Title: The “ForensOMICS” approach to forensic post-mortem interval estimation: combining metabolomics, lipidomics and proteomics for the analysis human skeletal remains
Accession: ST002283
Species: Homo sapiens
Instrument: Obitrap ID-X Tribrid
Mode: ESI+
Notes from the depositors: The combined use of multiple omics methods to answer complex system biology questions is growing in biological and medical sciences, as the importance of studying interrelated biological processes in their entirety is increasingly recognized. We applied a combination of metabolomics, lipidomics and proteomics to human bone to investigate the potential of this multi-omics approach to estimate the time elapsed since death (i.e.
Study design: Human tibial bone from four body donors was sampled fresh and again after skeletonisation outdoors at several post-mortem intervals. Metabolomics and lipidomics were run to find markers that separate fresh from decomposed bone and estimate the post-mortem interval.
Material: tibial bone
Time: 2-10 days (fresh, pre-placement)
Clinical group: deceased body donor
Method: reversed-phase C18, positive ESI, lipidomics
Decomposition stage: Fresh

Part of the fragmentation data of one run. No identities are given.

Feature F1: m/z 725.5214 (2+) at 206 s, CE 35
133.086 97
173.459 100
177.112 51
199.125 12
207.638 11
221.138 37
283.175 12
309.190 17
341.342 16
353.218 13
385.368 12
397.244 12
717.508 17
723.439 9
725.522 15
960.594 9
1005.616 10
1110.936 10
1125.820 11
1137.705 10
1151.451 9
1275.502 9

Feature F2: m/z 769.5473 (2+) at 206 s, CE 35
133.086 100
147.342 8
147.353 17
147.363 16
147.372 10
173.455 21
173.464 31
175.097 11
177.112 52
221.138 25
243.152 10
283.175 12
297.317 9
309.191 14
341.342 17
656.943 10
761.532 11
769.545 15
961.598 9
1092.664 9
1212.884 11
1213.875 11

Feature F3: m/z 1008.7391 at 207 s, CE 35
107.086 49
109.101 65
121.101 38
133.086 100
133.101 46
151.112 43
152.002 36
155.961 47
177.112 67
248.034 41
272.076 46
283.106 47
392.006 52
395.405 50
416.458 50
644.017 58
739.118 51
979.656 53

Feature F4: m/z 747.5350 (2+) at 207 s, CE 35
131.070 10
133.086 100
134.089 7
173.459 45
175.096 8
177.112 54
184.073 11
199.125 10
221.138 28
283.174 7
309.190 7
341.342 19
353.219 6
385.368 10
397.244 7
730.538 11
739.521 15
960.596 11
1004.618 6
1037.779 6
1125.827 10
1169.854 6

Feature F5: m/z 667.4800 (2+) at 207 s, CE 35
133.086 100
147.356 17
147.366 11
173.454 15
173.464 22
177.112 55
199.125 15
221.138 40
229.651 8
243.151 11
265.164 10
283.176 8
313.311 17
353.270 14
357.338 11
546.844 8
615.498 18
632.497 24
872.543 13
916.574 11
1004.621 9
1008.740 10

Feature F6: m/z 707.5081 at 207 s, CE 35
87.044 3
89.060 4
203.123 3
396.801 3
425.252 3
452.182 3
580.808 3
589.405 3
619.423 9
630.447 3
707.498 100

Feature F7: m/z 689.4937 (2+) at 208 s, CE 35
691.513 100

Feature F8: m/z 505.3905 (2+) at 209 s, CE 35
102.067 7
124.081 8
133.086 100
173.457 39
173.466 7
177.112 48
199.125 17
221.139 31
243.152 11
265.165 9
283.176 10
309.191 7
353.218 6
362.223 39
362.724 12
459.279 9
503.306 15
547.333 23
591.359 16
608.382 9
635.385 8
652.414 9

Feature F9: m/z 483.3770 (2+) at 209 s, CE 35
133.086 79
165.118 5
168.646 5
169.209 5
173.458 100
177.105 5
177.112 30
199.125 8
202.494 5
221.139 10
283.175 15
333.336 6
340.210 24
340.711 9
341.341 8
348.724 7
459.281 10
466.383 22
547.334 14
591.359 10
608.385 8
715.564 6

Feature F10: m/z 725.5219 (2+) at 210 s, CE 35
131.070 9
133.086 100
161.117 7
173.457 64
173.467 11
177.112 47
199.125 10
221.138 23
221.640 6
222.142 7
265.165 6
309.191 6
341.341 8
385.369 12
406.107 6
725.522 20
811.491 9
919.845 6
970.193 7
1080.800 8
1124.821 9
1169.855 9

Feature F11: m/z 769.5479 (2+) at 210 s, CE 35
131.070 9
133.086 100
161.117 9
173.455 43
173.464 48
177.112 43
199.125 13
207.639 7
221.138 11
265.165 13
309.191 10
341.343 13
385.370 9
394.831 7
635.396 8
769.547 16
872.549 8
1004.610 9
1049.649 7
1056.670 8
1168.848 8
1212.878 11

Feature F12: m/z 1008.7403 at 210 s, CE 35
101.992 27
109.101 46
133.086 100
200.901 44
277.215 49
657.120 52
712.683 58
740.955 52

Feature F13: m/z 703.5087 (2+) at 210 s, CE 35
133.086 100
147.343 16
147.352 19
147.363 27
147.372 16
155.099 17
173.458 72
177.112 68
199.125 30
221.138 36
243.152 15
299.062 18
309.190 22
341.341 17
357.070 23
359.028 15
371.101 15
431.088 15
686.511 18
916.568 14
1080.799 15
1131.468 14

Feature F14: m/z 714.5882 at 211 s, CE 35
81.070 34
89.060 34
93.070 29
125.097 32
133.087 35
189.113 55
227.129 71
229.145 55
299.802 31
306.190 30
339.292 93
397.225 43
415.236 37
423.241 47
493.394 100
505.598 33
509.388 74
533.424 43
633.510 37
679.479 61

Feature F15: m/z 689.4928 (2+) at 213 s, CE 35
173.458 9
691.514 100

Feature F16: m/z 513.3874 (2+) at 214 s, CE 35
124.080 9
133.086 68
134.089 19
140.880 8
152.732 8
173.462 100
177.112 34
210.986 8
221.138 12
221.421 8
224.021 9
297.945 8
309.189 9
326.090 8
329.206 12
363.952 9
384.739 11
386.435 9
397.528 8
439.917 9
479.376 12
653.410 11

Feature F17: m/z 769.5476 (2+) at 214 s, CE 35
131.070 7
133.086 100
173.461 63
175.097 9
177.112 51
199.125 14
221.138 22
265.165 6
341.342 12
342.346 6
353.218 7
371.226 6
385.368 6
397.242 6
761.034 12
769.541 19
899.538 6
1004.627 6
1048.658 6
1081.795 5
1092.671 5
1301.924 9

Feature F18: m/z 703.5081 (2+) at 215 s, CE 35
133.086 100
173.455 42
173.465 36
177.112 35
199.125 9
221.138 23
299.061 8
307.419 7
309.191 7
341.342 15
361.025 8
385.368 9
431.091 7
649.028 7
686.514 9
694.999 11
762.037 7
811.492 8
916.573 8
960.583 9
1004.619 8
1168.847 11

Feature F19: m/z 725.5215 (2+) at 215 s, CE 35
133.086 100
159.101 10
173.456 91
173.466 28
175.096 13
177.112 66
181.141 9
185.319 9
194.606 10
199.125 12
215.818 9
221.138 19
229.651 13
238.494 9
341.343 14
343.829 11
450.954 10
592.927 10
711.245 11
725.513 10
857.530 10
1027.474 11

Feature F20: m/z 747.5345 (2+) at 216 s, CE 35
133.086 100
173.454 34
173.463 75
177.112 49
199.125 11
204.636 9
218.324 9
221.138 38
231.368 9
251.666 12
262.372 9
265.165 14
297.314 10
341.342 20
353.219 15
385.371 13
586.721 10
730.537 15
739.025 15
739.526 11
785.485 12
828.509 10

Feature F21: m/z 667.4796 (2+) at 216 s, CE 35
133.086 100
135.182 9
137.663 8
173.455 58
173.465 48
175.337 8
177.112 44
182.094 9
184.630 10
219.284 9
221.138 19
236.412 8
246.117 8
339.291 26
353.270 12
381.352 11
464.709 11
614.378 12
632.500 16
658.965 13
916.562 12
1011.955 11

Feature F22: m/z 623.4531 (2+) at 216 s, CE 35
133.086 100
147.326 13
147.337 13
147.344 19
147.356 39
147.365 24
147.376 21
173.458 90
177.112 59
192.893 12
202.134 12
212.874 12
279.618 13
291.968 13
357.338 14
534.240 14
636.321 14
683.964 13
767.555 15
829.515 15
1009.745 16
1224.156 15

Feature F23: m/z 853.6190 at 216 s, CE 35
90.118 40
92.997 48
93.070 57
95.085 96
109.101 65
141.857 53
151.182 62
158.838 72
164.034 56
170.118 61
174.112 62
227.126 82
232.091 70
254.794 82
616.503 100

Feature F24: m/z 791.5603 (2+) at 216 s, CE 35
133.086 100
173.456 79
173.466 35
177.112 50
184.073 61
187.301 9
221.138 23
339.000 11
341.341 12
385.370 11
461.921 9
504.228 10
566.783 9
757.555 13
774.559 16
783.545 15
791.571 53
1213.879 11
1250.386 9
1269.161 11
1345.971 12
1488.654 9

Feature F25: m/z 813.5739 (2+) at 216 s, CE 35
147.339 27
147.349 29
147.360 59
147.369 25
147.380 18
173.462 100
175.097 25
177.112 63
185.374 19
199.125 18
221.138 64
309.190 23
341.341 26
411.618 18
420.910 19
473.125 16
567.267 16
657.652 21
680.845 19
813.566 57
1024.006 19
1194.775 17

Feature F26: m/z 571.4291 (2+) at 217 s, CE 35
117.091 12
133.086 100
173.461 80
177.112 62
199.126 10
208.276 7
221.138 22
239.149 12
243.152 9
283.175 11
341.341 17
372.233 11
441.324 8
554.435 21
562.915 10
563.416 11
635.383 10
704.905 8
723.437 14
740.462 11
915.793 9
1032.491 10

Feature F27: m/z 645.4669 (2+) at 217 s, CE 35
117.091 5
131.070 4
133.085 35
173.457 28
173.466 10
177.112 14
215.229 3
221.138 11
229.651 4
243.151 4
306.074 3
312.507 3
313.309 4
346.007 3
346.029 3
357.336 4
468.375 7
637.447 4
645.469 100
726.753 3
936.870 3
1135.595 3

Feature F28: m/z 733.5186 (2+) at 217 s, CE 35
131.070 11
133.086 100
147.344 9
147.354 27
147.363 17
147.375 10
173.457 45
173.466 18
177.112 67
221.138 23
243.150 10
313.310 16
419.244 10
716.524 11
825.839 9
855.508 10
1093.657 12
1096.800 10
1106.226 10
1316.930 10
1317.920 11
1457.927 10

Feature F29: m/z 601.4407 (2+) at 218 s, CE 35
117.091 13
131.070 6
133.086 100
134.089 11
173.461 61
177.112 45
199.125 13
221.138 34
243.654 8
251.665 6
283.175 10
309.191 10
313.311 9
376.135 5
416.258 6
472.788 7
593.924 7
680.416 7
741.466 8
921.689 11
965.716 9
1083.939 7

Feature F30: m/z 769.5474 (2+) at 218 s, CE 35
131.070 9
133.086 100
173.462 70
175.097 9
177.112 45
199.125 13
221.138 21
242.718 7
243.152 10
265.166 8
283.176 8
341.343 11
353.217 13
584.535 8
657.842 8
681.255 8
769.548 14
917.570 13
1168.862 10
1213.890 10
1345.964 11
1350.281 7

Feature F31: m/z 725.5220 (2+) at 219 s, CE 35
125.426 7
133.086 54
134.042 8
148.011 6
173.453 24
173.463 100
177.112 24
185.900 8
203.245 8
221.138 8
234.618 10
333.870 8
365.985 9
442.076 9
532.797 9
557.331 10
1127.837 13
1148.676 13

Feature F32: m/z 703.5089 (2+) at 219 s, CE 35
131.070 9
133.086 100
134.089 13
173.461 64
177.112 50
178.115 11
199.125 13
221.139 13
222.141 13
283.175 14
397.260 24
467.375 13
481.390 10
705.013 18
705.483 48
705.526 73
840.800 8
946.958 9
1017.674 9
1126.828 8
1170.850 14
1214.878 13

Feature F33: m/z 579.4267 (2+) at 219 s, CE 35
115.865 5
117.091 7
120.626 5
133.086 46
134.341 6
150.228 7
152.668 6
173.460 100
176.888 7
177.112 23
183.832 7
221.138 14
226.315 7
255.461 7
276.617 8
309.209 8
313.310 10
416.946 9
547.336 9
552.326 8
622.738 7
721.519 8

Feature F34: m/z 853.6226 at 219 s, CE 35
91.054 54
95.085 77
96.996 44
97.101 53
109.101 83
110.076 42
116.861 50
127.957 51
153.180 58
170.119 69
186.200 58
215.109 62
334.240 75
336.151 75
402.097 83
502.542 100
545.730 71

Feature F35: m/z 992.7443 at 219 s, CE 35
124.988 31
129.052 38
133.086 100
142.908 33
161.116 35
164.922 45
165.891 38
177.112 60
199.148 40
253.907 45
277.216 54
376.264 53
400.224 50
753.097 45
806.585 61
908.752 60
976.722 58

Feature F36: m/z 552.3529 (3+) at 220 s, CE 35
168.108 9
173.455 43
173.464 58
175.097 10
177.112 34
214.494 9
221.138 18
249.561 8
271.767 9
276.731 10
278.247 15
283.176 25
285.279 26
329.140 9
397.136 9
506.100 10
516.480 14
534.424 15
534.488 14
535.457 100
972.048 9
985.864 11

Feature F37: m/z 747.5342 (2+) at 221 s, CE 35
133.086 100
134.089 12
173.454 26
173.463 68
173.603 7
177.112 59
184.073 9
199.125 10
205.127 7
221.138 31
272.850 8
309.191 8
341.342 17
353.218 8
385.368 10
441.268 9
730.538 12
911.931 9
960.596 14
1004.618 9
1212.880 11
1317.565 10

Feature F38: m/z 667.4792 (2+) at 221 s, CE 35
120.583 6
133.086 77
136.339 7
160.558 8
173.453 21
173.462 100
177.112 43
221.138 23
275.201 11
339.290 12
353.219 11
406.949 9
439.356 9
451.686 9
626.946 10
889.257 10
979.449 11

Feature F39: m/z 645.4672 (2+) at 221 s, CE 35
117.091 13
133.086 100
147.336 13
147.344 17
147.354 38
147.364 22
147.375 17
173.462 70
177.112 47
221.138 23
320.208 13
338.235 14
348.407 12
353.215 12
520.432 13
553.368 14
601.567 13
637.949 12
670.418 14
866.046 14
872.525 13
1284.818 12

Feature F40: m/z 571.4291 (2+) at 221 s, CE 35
133.086 100
173.455 39
173.465 34
177.112 54
199.125 10
221.138 28
243.152 18
262.021 9
265.165 11
309.190 9
341.341 10
353.219 10
372.231 16
428.262 9
554.434 30
563.414 10
591.359 12
635.384 13
652.411 9
696.436 11
723.438 11
740.460 9

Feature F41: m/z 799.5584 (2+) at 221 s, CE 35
133.086 100
147.334 12
147.344 11
147.355 21
147.364 24
147.374 13
173.460 87
177.112 40
184.073 60
202.237 11
221.138 28
313.309 24
357.337 19
362.387 12
385.106 12
500.130 11
503.533 12
660.391 12
799.562 75
950.540 15
1360.951 17
1592.458 12

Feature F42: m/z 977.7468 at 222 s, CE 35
109.101 88
129.882 56
133.086 86
174.141 63
237.769 70
273.199 70
277.216 95
293.210 90
422.150 72
508.375 90
628.464 93
629.481 100
763.435 93
848.852 83
897.103 86

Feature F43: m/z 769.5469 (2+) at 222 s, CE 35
132.823 6
133.086 39
150.601 5
153.782 5
167.976 8
173.460 100
177.112 28
203.911 6
221.139 19
272.683 7
308.018 7
374.107 8
385.367 8
415.264 6
469.477 8
488.445 7
595.664 6
950.546 7
1212.870 9
1356.506 8

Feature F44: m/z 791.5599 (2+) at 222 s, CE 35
133.086 100
147.342 18
147.352 22
147.362 29
147.372 12
147.381 13
173.457 71
177.112 44
184.073 44
207.638 19
221.138 28
341.342 21
384.905 12
397.246 12
657.406 15
774.564 16
783.040 12
783.545 14
791.571 67
924.341 12
1248.667 16
1573.274 14

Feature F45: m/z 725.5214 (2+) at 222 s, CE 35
124.081 9
133.086 100
173.459 58
175.096 7
177.112 53
199.125 14
221.138 29
265.164 11
309.191 8
341.342 14
353.217 9
385.369 9
717.008 12
725.522 16
916.572 8
1048.642 8
1081.807 7
1124.818 9
1125.828 8
1169.853 7
1256.899 9
1257.901 9

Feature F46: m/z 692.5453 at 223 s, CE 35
89.060 100
125.881 39
149.133 42
184.073 81
230.126 44
293.212 62
312.089 38
364.976 39
595.584 44
629.478 77

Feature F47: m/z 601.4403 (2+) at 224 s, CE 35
117.091 17
133.086 100
134.089 12
147.338 7
147.348 8
147.357 20
173.456 24
173.465 12
177.112 54
221.138 26
221.640 10
251.665 8
262.923 7
265.164 8
283.175 13
313.310 9
354.221 7
472.790 8
741.463 8
768.464 7
785.498 8
921.692 7

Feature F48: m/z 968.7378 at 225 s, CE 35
115.936 31
119.085 36
121.101 29
131.086 46
132.860 30
133.086 100
145.122 28
156.161 34
159.117 40
166.948 34
177.112 32
245.187 39
275.200 47
277.216 46
291.197 53
293.211 60
558.033 43
589.482 73
603.455 56
628.150 45
876.748 43
968.741 87

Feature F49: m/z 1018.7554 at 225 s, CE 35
121.101 41
134.976 36
136.132 34
160.947 52
175.148 52
198.242 55
218.891 49
253.167 62
275.200 54
291.195 84
293.111 53
293.211 92
372.370 61
438.446 65
553.312 62
627.458 100
629.480 72
631.496 69
736.479 73
930.632 79
1000.730 70

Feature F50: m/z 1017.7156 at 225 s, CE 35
113.079 1
113.083 2
137.976 2
150.871 2
160.049 2
257.102 2
322.026 2
351.217 2
353.230 2
367.211 3
388.281 2
643.989 2
660.540 2
671.486 3
673.503 4
687.484 4
735.469 2
887.581 3
929.634 7
943.651 2
999.711 3
1017.723 100

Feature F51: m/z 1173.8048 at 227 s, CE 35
114.072 1
116.955 1
126.991 1
136.962 1
164.072 1
442.920 1
582.524 1
1173.805 100

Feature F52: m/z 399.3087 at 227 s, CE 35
135.972 1
152.033 1
177.069 1
282.254 1
284.265 1
296.295 1
399.309 100

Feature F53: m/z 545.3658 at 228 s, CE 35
91.114 3
122.035 3
175.940 3
242.141 3
388.932 3
436.003 3
545.366 100

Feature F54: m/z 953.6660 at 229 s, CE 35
95.085 1
105.070 1
105.962 2
105.966 1
107.086 1
109.101 1
121.101 1
127.101 1
133.086 2
153.127 1
177.112 1
236.865 1
251.974 1
284.933 1
336.311 1
424.369 1
490.360 1
517.012 1
545.502 1
588.470 1
951.805 1
953.674 100

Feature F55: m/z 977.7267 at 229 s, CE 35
353.230 6
647.486 14
721.486 12
977.725 100

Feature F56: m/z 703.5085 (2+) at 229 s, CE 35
133.086 5
173.464 4
395.277 5
533.382 4
561.377 3
687.481 3
705.524 100

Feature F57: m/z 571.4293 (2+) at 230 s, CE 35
133.086 5
173.455 14
173.465 11
233.076 17
289.102 9
317.210 4
390.814 3
520.443 3
573.372 87
573.416 100

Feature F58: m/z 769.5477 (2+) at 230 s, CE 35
133.086 100
147.338 11
147.347 15
147.357 35
147.368 16
147.377 14
156.722 10
173.463 56
177.112 41
199.126 11
221.138 39
223.978 10
274.430 10
303.966 9
330.039 10
341.342 13
353.219 15
463.332 10
523.263 12
533.834 10
761.540 16
961.595 11

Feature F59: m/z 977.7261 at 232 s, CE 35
109.101 1
293.210 1
335.220 1
353.230 4
647.486 13
721.486 11
819.595 1
977.725 100

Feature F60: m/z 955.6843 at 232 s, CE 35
107.085 2
109.101 3
127.978 2
133.085 2
188.063 2
241.865 2
277.217 5
366.720 3
423.276 4
467.376 3
507.406 5
561.117 2
589.486 4
590.488 2
619.685 2
627.461 3
643.456 3
701.461 3
867.604 2
955.686 100
